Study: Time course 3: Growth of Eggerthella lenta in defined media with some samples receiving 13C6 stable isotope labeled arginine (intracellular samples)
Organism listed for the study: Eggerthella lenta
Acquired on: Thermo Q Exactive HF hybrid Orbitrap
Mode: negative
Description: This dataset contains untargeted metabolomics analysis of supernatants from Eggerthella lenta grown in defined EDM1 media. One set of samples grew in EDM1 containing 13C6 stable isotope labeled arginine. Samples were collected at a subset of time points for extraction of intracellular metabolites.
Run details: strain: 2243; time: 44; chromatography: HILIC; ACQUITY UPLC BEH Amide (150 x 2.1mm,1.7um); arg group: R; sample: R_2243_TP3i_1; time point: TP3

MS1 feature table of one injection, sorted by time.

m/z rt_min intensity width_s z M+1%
195.8946 5.06 2.0e4 67 - -
482.7900 5.06 2.0e4 23 - -
205.8399 5.06 1.4e4 37 - -
185.8658 5.07 1.5e5 115 - -
123.9020 5.07 5.2e4 55 - -
285.9088 5.07 4.2e4 77 - -
265.9245 5.07 2.0e4 6 - -
284.9152 5.07 1.4e4 5 - -
101.0245 5.07 1.3e4 54 - -
75.0088 5.08 9.6e4 7 - -
176.9493 5.08 3.5e4 6 - -
255.8956 5.08 3.1e4 7 - -
214.9370 5.08 3.0e4 22 - -
267.8482 5.08 3.0e4 41 - -
229.8744 5.08 2.6e4 31 - -
146.9701 5.08 2.3e4 8 - -
238.9053 5.08 1.4e4 4 - -
248.9340 5.10 4.1e4 6 - -
282.9145 5.10 3.2e4 6 - -
183.9106 5.10 2.3e4 6 - -
194.1034 5.10 1.5e4 5 - -
316.9214 5.10 1.4e4 6 - -
117.0387 5.12 2.9e4 108 - -
192.9109 5.12 2.5e4 66 - -
112.9893 5.12 2.2e4 6 - -
146.9414 5.12 2.0e4 8 - -
102.9489 5.13 2.1e5 37 - -
188.8617 5.13 6.5e4 90 - -
187.9077 5.13 3.5e4 11 - -
141.0306 5.13 3.2e4 66 - -
236.1142 5.13 3.2e4 4 - -
146.9713 5.13 2.7e4 8 - -
189.9054 5.13 2.1e4 14 - -
297.8275 5.13 1.8e4 45 - -
100.9049 5.15 1.4e4 8 - -
343.8204 5.17 1.4e4 30 - -
87.0088 5.19 6.9e4 17 - -
187.8155 5.19 3.0e4 19 - -
326.8302 5.19 2.9e4 55 - -
139.8728 5.19 1.6e4 85 - -
